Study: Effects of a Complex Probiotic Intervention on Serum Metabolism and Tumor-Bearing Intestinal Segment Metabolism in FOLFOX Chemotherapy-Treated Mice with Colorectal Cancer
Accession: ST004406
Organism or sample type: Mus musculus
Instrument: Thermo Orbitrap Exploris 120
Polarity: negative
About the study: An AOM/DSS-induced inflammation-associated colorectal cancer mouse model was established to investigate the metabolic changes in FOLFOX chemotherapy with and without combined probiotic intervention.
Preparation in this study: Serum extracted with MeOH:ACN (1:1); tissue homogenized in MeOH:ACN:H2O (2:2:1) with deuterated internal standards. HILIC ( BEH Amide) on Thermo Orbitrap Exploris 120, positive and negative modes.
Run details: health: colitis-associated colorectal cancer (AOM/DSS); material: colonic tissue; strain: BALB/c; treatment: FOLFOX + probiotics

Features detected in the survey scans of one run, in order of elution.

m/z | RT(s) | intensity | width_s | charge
437.013 | 212 | 2.1e5 | 5 | -
637.078 | 212 | 2.1e5 | 6 | -
519.016 | 212 | 1.6e5 | 6 | -
829.090 | 212 | 1.5e5 | 3 | -
511.028 | 212 | 1.4e5 | 9 | -
477.117 | 212 | 1.7e6 | 3 | 1
391.070 | 212 | 1.7e6 | 6 | 1
309.067 | 212 | 1.6e6 | 5 | 1
481.162 | 212 | 1.5e6 | 2 | 1
563.165 | 212 | 1.3e6 | 2 | 1
331.049 | 212 | 1.2e6 | 5 | -
559.120 | 212 | 1.1e6 | 3 | 1
335.094 | 212 | 9.1e5 | 3 | -
417.096 | 212 | 8.3e5 | 3 | 1
645.168 | 212 | 7.9e5 | 3 | -
499.099 | 212 | 7.7e5 | 3 | 1
528.203 | 212 | 7.1e5 | 4 | 1
291.130 | 212 | 6.7e5 | 2 | -
649.213 | 212 | 5.8e5 | 2 | -
319.077 | 212 | 5.0e5 | 4 | -
146.059 | 212 | 5.0e5 | 3 | -
581.102 | 212 | 4.9e5 | 3 | -
585.147 | 212 | 4.8e5 | 3 | -
731.216 | 212 | 4.3e5 | 2 | -
503.144 | 212 | 4.1e5 | 2 | -
289.038 | 212 | 4.0e5 | 5 | -
371.041 | 212 | 4.0e5 | 7 | -
641.123 | 212 | 3.8e5 | 3 | 1
123.902 | 212 | 3.6e5 | 93 | -
667.150 | 212 | 3.4e5 | 2 | -
727.171 | 212 | 3.3e5 | 3 | -
202.083 | 212 | 3.2e5 | 3 | -
357.075 | 212 | 3.0e5 | 3 | -
337.087 | 212 | 2.9e5 | 4 | -
229.043 | 212 | 2.8e5 | 4 | -
265.020 | 212 | 2.5e5 | 8 | -
286.101 | 212 | 2.1e5 | 5 | -
433.070 | 212 | 1.8e5 | 3 | -
429.025 | 212 | 1.7e5 | 10 | -
571.130 | 212 | 1.6e5 | 4 | -
515.073 | 212 | 1.6e5 | 5 | -
109.040 | 212 | 1.6e5 | 3 | -
575.094 | 212 | 1.5e5 | 3 | -
257.077 | 212 | 1.5e5 | 5 | -
669.129 | 212 | 1.4e5 | 3 | -
398.089 | 213 | 2.5e5 | 3 | -
329.085 | 213 | 2.5e5 | 3 | -
480.092 | 213 | 1.7e5 | 3 | -
493.091 | 213 | 1.7e5 | 3 | -
411.088 | 213 | 1.4e5 | 3 | -
282.120 | 213 | 1.4e5 | 3 | -
102.056 | 214 | 1.0e6 | 4 | -
142.998 | 214 | 3.0e5 | 5 | -
467.147 | 214 | 2.0e5 | 3 | -
518.094 | 214 | 1.8e5 | 4 | -
354.088 | 214 | 1.6e5 | 3 | -
278.051 | 214 | 1.5e5 | 5 | -
189.012 | 214 | 1.7e6 | 7 | 1
216.023 | 214 | 1.4e6 | 6 | -
186.038 | 214 | 6.1e5 | 7 | -
231.059 | 214 | 5.5e5 | 4 | -
258.070 | 214 | 4.9e5 | 4 | -
381.099 | 214 | 2.8e5 | 4 | -
463.102 | 214 | 2.6e5 | 5 | -
285.081 | 214 | 2.2e5 | 3 | -
545.104 | 214 | 2.0e5 | 4 | -
295.051 | 214 | 1.9e5 | 7 | -
108.093 | 214 | 1.8e5 | 3 | -
436.091 | 214 | 1.6e5 | 3 | -
317.033 | 214 | 1.6e5 | 7 | -
296.061 | 214 | 1.6e5 | 5 | -
245.088 | 214 | 1.6e5 | 3 | -
485.084 | 214 | 1.5e5 | 4 | -
153.027 | 214 | 1.5e5 | 6 | -
144.027 | 214 | 1.5e5 | 5 | -
403.081 | 214 | 1.5e5 | 4 | -
321.078 | 214 | 1.4e5 | 3 | -
213.048 | 215 | 5.3e5 | 7 | -
245.113 | 215 | 3.1e5 | 3 | -
259.104 | 215 | 2.8e5 | 3 | -
235.030 | 215 | 2.4e5 | 7 | -
377.054 | 215 | 2.3e5 | 8 | -
459.057 | 215 | 2.1e5 | 7 | -
487.176 | 215 | 1.7e5 | 9 | -
156.004 | 215 | 1.5e5 | 37 | -
445.130 | 216 | 8.1e5 | 5 | 1
218.066 | 216 | 4.9e5 | 3 | -
197.033 | 216 | 3.4e5 | 3 | -
211.083 | 216 | 3.2e5 | 4 | -
347.022 | 216 | 1.6e5 | 9 | -
399.036 | 216 | 1.5e5 | 7 | -
188.067 | 217 | 5.1e5 | 3 | -
145.051 | 217 | 2.6e5 | 3 | -
200.055 | 217 | 1.5e5 | 3 | -
243.061 | 217 | 1.4e5 | 3 | -
214.048 | 218 | 1.7e6 | 4 | -
254.014 | 218 | 1.0e6 | 7 | 1
231.098 | 218 | 2.7e5 | 3 | -
296.051 | 218 | 2.7e5 | 3 | -
378.054 | 218 | 1.8e5 | 3 | -
509.020 | 218 | 1.5e5 | 5 | -
131.034 | 219 | 1.3e6 | 3 | -
77.054 | 219 | 8.2e5 | 3 | -
495.168 | 219 | 4.6e5 | 4 | 1
236.004 | 219 | 3.6e5 | 14 | -
120.038 | 219 | 2.7e5 | 3 | -
221.004 | 219 | 2.3e5 | 3 | -
102.027 | 219 | 2.3e5 | 4 | -
365.030 | 219 | 1.8e5 | 7 | -
99.008 | 219 | 5.9e5 | 5 | -
404.103 | 219 | 3.0e5 | 3 | -
262.954 | 219 | 2.5e5 | 7 | -
383.113 | 219 | 2.4e5 | 4 | -
360.988 | 219 | 2.1e5 | 6 | -
278.012 | 219 | 2.0e5 | 3 | -
402.999 | 219 | 1.8e5 | 5 | -
350.043 | 219 | 1.7e5 | 7 | -
432.046 | 219 | 1.6e5 | 7 | -
303.006 | 219 | 1.6e5 | 3 | -
447.033 | 219 | 1.6e5 | 5 | -
396.114 | 219 | 1.5e5 | 3 | -
215.032 | 220 | 1.7e6 | 3 | -
367.104 | 220 | 1.3e6 | 3 | -
359.118 | 220 | 1.1e6 | 3 | -
188.056 | 220 | 1.1e6 | 3 | -
217.029 | 220 | 5.3e5 | 3 | -
283.028 | 220 | 4.1e5 | 4 | -
76.039 | 220 | 4.1e5 | 4 | -
366.107 | 220 | 3.2e5 | 3 | -
324.050 | 220 | 2.8e5 | 4 | -
120.029 | 220 | 2.0e5 | 4 | -
113.024 | 220 | 1.6e5 | 3 | -
267.071 | 221 | 1.1e6 | 3 | 1
195.050 | 221 | 6.4e5 | 5 | -
298.113 | 221 | 6.4e5 | 3 | -
113.035 | 221 | 4.8e5 | 5 | -
87.008 | 221 | 4.1e5 | 12 | -
240.036 | 221 | 4.1e5 | 3 | -
562.124 | 221 | 4.0e5 | 3 | -
200.032 | 221 | 3.8e5 | 4 | -
225.061 | 221 | 3.6e5 | 3 | -
165.040 | 221 | 3.1e5 | 7 | -
566.169 | 221 | 2.4e5 | 3 | -
586.084 | 221 | 2.1e5 | 3 | -
177.040 | 221 | 1.6e5 | 5 | -
362.084 | 221 | 1.6e5 | 3 | -
135.030 | 221 | 1.5e5 | 5 | -
232.045 | 221 | 1.5e5 | 3 | -
159.029 | 221 | 1.5e5 | 3 | -
480.121 | 221 | 1.6e6 | 3 | 1
171.006 | 221 | 1.2e6 | 3 | -
402.163 | 221 | 9.4e5 | 3 | -
414.092 | 221 | 5.2e5 | 3 | -
737.223 | 221 | 4.5e5 | 3 | -
739.201 | 221 | 3.8e5 | 3 | -
399.003 | 221 | 3.3e5 | 3 | -
484.166 | 221 | 3.2e5 | 3 | -
197.021 | 221 | 3.0e5 | 3 | -
504.082 | 221 | 2.5e5 | 3 | -
496.095 | 221 | 2.3e5 | 3 | -
502.103 | 221 | 2.0e5 | 3 | -
334.124 | 221 | 1.9e5 | 4 | -
267.024 | 221 | 1.6e5 | 3 | -
361.136 | 221 | 1.4e5 | 3 | -
218.139 | 221 | 1.4e5 | 3 | -
655.220 | 222 | 1.4e6 | 3 | -
319.090 | 222 | 1.3e6 | 4 | -
428.107 | 222 | 7.8e5 | 3 | -
595.199 | 222 | 7.1e5 | 3 | -
657.198 | 222 | 6.5e5 | 3 | 1
420.100 | 222 | 4.3e5 | 3 | -
400.097 | 222 | 4.1e5 | 3 | -
318.095 | 222 | 3.8e5 | 3 | -
677.202 | 222 | 3.8e5 | 3 | -
388.147 | 222 | 3.3e5 | 3 | -
597.178 | 222 | 3.2e5 | 3 | -
338.097 | 222 | 3.1e5 | 3 | -
659.264 | 222 | 3.1e5 | 3 | -
576.192 | 222 | 3.0e5 | 3 | -
279.024 | 222 | 2.7e5 | 3 | -
679.180 | 222 | 2.6e5 | 3 | -
317.001 | 222 | 2.6e5 | 3 | -
274.990 | 222 | 2.6e5 | 3 | -
253.049 | 222 | 2.5e5 | 3 | -
458.126 | 222 | 1.8e5 | 3 | -
152.995 | 222 | 1.8e5 | 6 | -
401.092 | 222 | 1.6e5 | 3 | -
245.088 | 222 | 1.4e5 | 3 | -
192.988 | 222 | 1.4e5 | 3 | -
302.100 | 223 | 7.8e5 | 3 | -
431.189 | 223 | 4.8e5 | 3 | -
131.082 | 223 | 4.4e5 | 3 | -
114.019 | 223 | 3.5e5 | 5 | -
210.053 | 223 | 2.7e5 | 3 | -
228.063 | 223 | 2.4e5 | 3 | -
345.094 | 223 | 2.0e5 | 3 | -
125.900 | 223 | 1.8e5 | 81 | -
436.074 | 223 | 1.6e5 | 3 | -
324.092 | 223 | 9.3e5 | 3 | 1
425.129 | 223 | 6.6e5 | 2 | -
85.029 | 223 | 4.3e5 | 3 | -
130.050 | 223 | 3.7e5 | 3 | -
164.071 | 223 | 2.0e5 | 118 | -
403.147 | 224 | 1.5e6 | 3 | 1
471.149 | 224 | 1.1e6 | 3 | -
231.061 | 224 | 7.7e5 | 3 | -
409.161 | 224 | 6.9e5 | 3 | -
640.184 | 224 | 4.5e5 | 3 | -
572.182 | 224 | 4.2e5 | 3 | -
311.073 | 224 | 4.0e5 | 3 | -
156.030 | 224 | 2.9e5 | 3 | -
594.164 | 224 | 2.8e5 | 3 | -
275.088 | 224 | 2.7e5 | 3 | -
600.178 | 224 | 2.3e5 | 3 | -
314.096 | 224 | 2.1e5 | 5 | -
239.033 | 224 | 1.9e5 | 4 | -
331.263 | 224 | 1.7e5 | 65 | 1
275.098 | 224 | 1.6e5 | 4 | -
429.103 | 225 | 1.6e6 | 2 | -
405.064 | 225 | 1.6e6 | 3 | 1
562.090 | 225 | 1.4e6 | 2 | -
620.119 | 225 | 1.2e6 | 2 | -
107.066 | 225 | 1.1e6 | 3 | -
552.117 | 225 | 1.1e6 | 3 | -
558.131 | 225 | 8.8e5 | 3 | -
580.113 | 225 | 8.2e5 | 3 | 1
217.046 | 225 | 8.2e5 | 3 | -
399.056 | 225 | 7.9e5 | 3 | 1
411.078 | 225 | 7.5e5 | 3 | -
299.025 | 225 | 7.0e5 | 3 | -
230.066 | 225 | 6.4e5 | 4 | -
166.014 | 225 | 6.4e5 | 3 | -
305.044 | 225 | 5.0e5 | 3 | -
361.100 | 225 | 4.6e5 | 3 | -
135.980 | 225 | 4.5e5 | 3 | -
299.112 | 225 | 4.1e5 | 3 | -
568.090 | 225 | 3.8e5 | 3 | -
642.103 | 225 | 3.8e5 | 2 | -
556.162 | 225 | 3.2e5 | 3 | -
151.062 | 225 | 2.9e5 | 3 | -
468.060 | 225 | 2.9e5 | 3 | -
181.985 | 225 | 2.5e5 | 3 | -
122.024 | 225 | 2.0e5 | 3 | -
78.959 | 225 | 1.9e5 | 5 | -
427.051 | 225 | 1.7e5 | 3 | -
787.102 | 225 | 1.6e5 | 3 | -
273.071 | 225 | 1.6e5 | 3 | -
320.054 | 225 | 1.5e5 | 3 | -
130.998 | 225 | 1.4e5 | 5 | -
134.049 | 225 | 1.5e6 | 3 | -
574.099 | 225 | 1.2e6 | 4 | 1
191.019 | 225 | 1.1e6 | 4 | -
304.060 | 225 | 1.0e6 | 5 | 1
331.054 | 225 | 9.0e5 | 3 | -
243.061 | 225 | 8.8e5 | 3 | -
353.036 | 225 | 8.0e5 | 4 | 1
512.111 | 225 | 7.7e5 | 3 | -
506.098 | 225 | 6.9e5 | 3 | -
488.160 | 225 | 6.5e5 | 3 | 1
349.089 | 225 | 6.1e5 | 3 | -
596.084 | 225 | 5.2e5 | 3 | -
136.964 | 225 | 4.9e5 | 7 | -
147.042 | 225 | 4.9e5 | 3 | -
293.098 | 225 | 4.4e5 | 3 | -
590.073 | 225 | 4.1e5 | 3 | 1
245.970 | 225 | 3.8e5 | 3 | -
250.057 | 225 | 3.8e5 | 3 | -
490.129 | 225 | 3.2e5 | 3 | -
765.117 | 225 | 3.1e5 | 3 | -
518.125 | 225 | 3.0e5 | 3 | -
421.038 | 225 | 3.0e5 | 3 | -
743.133 | 225 | 3.0e5 | 3 | -
320.090 | 225 | 2.8e5 | 4 | -
484.115 | 225 | 2.7e5 | 3 | -
494.174 | 225 | 2.7e5 | 3 | -
749.146 | 225 | 2.6e5 | 3 | -
771.130 | 225 | 2.6e5 | 3 | -
183.970 | 225 | 2.2e5 | 3 | -
602.095 | 225 | 2.0e5 | 3 | -
586.127 | 225 | 1.9e5 | 3 | -
490.042 | 225 | 1.9e5 | 3 | -
209.029 | 225 | 1.9e5 | 4 | -
564.145 | 225 | 1.9e5 | 3 | -
496.143 | 225 | 1.8e5 | 3 | -
251.984 | 225 | 1.8e5 | 3 | -
500.088 | 225 | 1.8e5 | 3 | -
82.954 | 225 | 1.7e5 | 5 | -
781.090 | 225 | 1.6e5 | 3 | -
759.106 | 225 | 1.5e5 | 3 | -
612.056 | 225 | 1.4e5 | 3 | -
359.044 | 226 | 1.0e6 | 5 | 1
365.057 | 226 | 9.4e5 | 5 | -
228.048 | 226 | 7.0e5 | 5 | 1
528.080 | 226 | 6.8e5 | 3 | 1
288.119 | 226 | 6.6e5 | 3 | -
534.093 | 226 | 6.0e5 | 3 | -
381.031 | 226 | 4.4e5 | 5 | -
234.062 | 226 | 3.5e5 | 5 | -
550.065 | 226 | 3.4e5 | 3 | -
522.071 | 226 | 3.0e5 | 3 | -
197.067 | 226 | 2.9e5 | 2 | -
697.115 | 226 | 2.7e5 | 3 | -
703.128 | 226 | 2.6e5 | 3 | -
544.053 | 226 | 2.4e5 | 3 | -
422.039 | 226 | 2.1e5 | 3 | -
556.077 | 226 | 2.1e5 | 3 | -
540.106 | 226 | 2.1e5 | 3 | -
371.071 | 226 | 2.0e5 | 4 | -
681.145 | 226 | 1.8e5 | 3 | -
719.099 | 226 | 1.8e5 | 3 | -
725.111 | 226 | 1.7e5 | 3 | -
228.036 | 226 | 1.6e5 | 5 | -
184.001 | 226 | 1.5e5 | 4 | -
209.040 | 226 | 1.4e5 | 3 | -
675.130 | 226 | 1.4e5 | 3 | -
250.030 | 226 | 1.3e6 | 4 | 1
237.036 | 226 | 1.2e6 | 5 | -
160.024 | 226 | 7.8e5 | 4 | -
256.044 | 226 | 6.0e5 | 4 | -
266.004 | 226 | 5.9e5 | 5 | -
375.017 | 226 | 5.0e5 | 4 | -
404.103 | 226 | 4.4e5 | 3 | -
253.004 | 226 | 4.4e5 | 4 | -
241.011 | 226 | 4.1e5 | 2 | -
272.017 | 226 | 2.8e5 | 4 | -
428.053 | 226 | 2.0e5 | 4 | -
259.018 | 226 | 1.9e5 | 7 | -
444.023 | 226 | 1.5e5 | 3 | -
332.033 | 227 | 3.6e5 | 3 | -
247.093 | 227 | 3.0e5 | 4 | -
229.011 | 227 | 2.5e5 | 3 | -
492.082 | 227 | 2.5e5 | 2 | -
514.065 | 227 | 2.4e5 | 2 | -
217.082 | 227 | 2.1e5 | 2 | -
331.043 | 227 | 1.8e5 | 5 | -
348.007 | 227 | 1.6e5 | 5 | -
307.078 | 228 | 1.0e6 | 3 | 1
323.045 | 228 | 8.7e5 | 3 | -
345.027 | 228 | 5.3e5 | 3 | -
329.060 | 228 | 3.6e5 | 3 | -
380.059 | 228 | 3.6e5 | 3 | -
369.066 | 228 | 3.4e5 | 3 | -
339.020 | 228 | 3.0e5 | 3 | -
317.038 | 228 | 2.7e5 | 3 | -
361.002 | 228 | 2.6e5 | 3 | -
478.066 | 228 | 2.4e5 | 3 | -
456.083 | 228 | 2.3e5 | 3 | -
351.042 | 228 | 2.2e5 | 3 | -
500.048 | 228 | 2.1e5 | 3 | -
309.030 | 228 | 9.3e5 | 5 | 1
331.012 | 228 | 6.2e5 | 5 | 1
303.022 | 228 | 4.5e5 | 4 | -
442.068 | 228 | 4.0e5 | 4 | -
321.062 | 228 | 2.5e5 | 4 | -
214.020 | 228 | 2.1e5 | 8 | -
372.026 | 228 | 1.7e5 | 5 | -
464.051 | 228 | 1.7e5 | 3 | -
245.077 | 228 | 1.6e5 | 3 | -
458.042 | 228 | 1.4e5 | 3 | -
217.007 | 229 | 1.6e6 | 7 | 1
275.020 | 229 | 1.1e6 | 3 | 1
288.032 | 229 | 9.6e5 | 5 | 1
356.992 | 229 | 7.0e5 | 3 | -
235.991 | 229 | 6.9e5 | 4 | -
71.014 | 229 | 6.4e5 | 6 | -
314.964 | 229 | 5.4e5 | 4 | -
214.033 | 229 | 5.2e5 | 7 | -
203.030 | 229 | 3.6e5 | 3 | -
374.977 | 229 | 3.4e5 | 3 | -
508.014 | 229 | 3.3e5 | 3 | -
325.005 | 229 | 3.2e5 | 5 | 1
274.024 | 229 | 3.2e5 | 3 | -
289.017 | 229 | 2.8e5 | 4 | -
308.991 | 229 | 2.7e5 | 3 | -
279.034 | 229 | 2.5e5 | 5 | -
529.996 | 229 | 2.5e5 | 3 | -
376.974 | 229 | 2.4e5 | 3 | -
72.993 | 229 | 2.2e5 | 6 | -
196.985 | 229 | 2.1e5 | 3 | -
510.012 | 229 | 1.8e5 | 3 | -
403.193 | 229 | 1.7e5 | 3 | -
531.994 | 229 | 1.5e5 | 3 | -
313.968 | 229 | 1.4e5 | 3 | -
236.014 | 230 | 1.5e6 | 7 | 1
273.037 | 230 | 9.0e5 | 3 | -
154.012 | 230 | 6.4e5 | 7 | -
346.986 | 230 | 2.9e5 | 5 | -
310.014 | 230 | 2.1e5 | 5 | -
464.102 | 230 | 1.8e5 | 3 | -
132.025 | 230 | 1.6e5 | 6 | -
428.989 | 230 | 1.5e5 | 5 | -
247.970 | 230 | 1.5e5 | 7 | -
217.991 | 230 | 7.8e5 | 9 | 1
251.988 | 230 | 6.9e5 | 8 | 1
318.017 | 230 | 5.4e5 | 7 | 1
333.991 | 230 | 2.9e5 | 9 | -
415.993 | 230 | 1.8e5 | 8 | -
341.098 | 230 | 1.4e5 | 3 | -
400.020 | 231 | 1.8e5 | 8 | -
160.061 | 231 | 1.5e5 | 3 | -
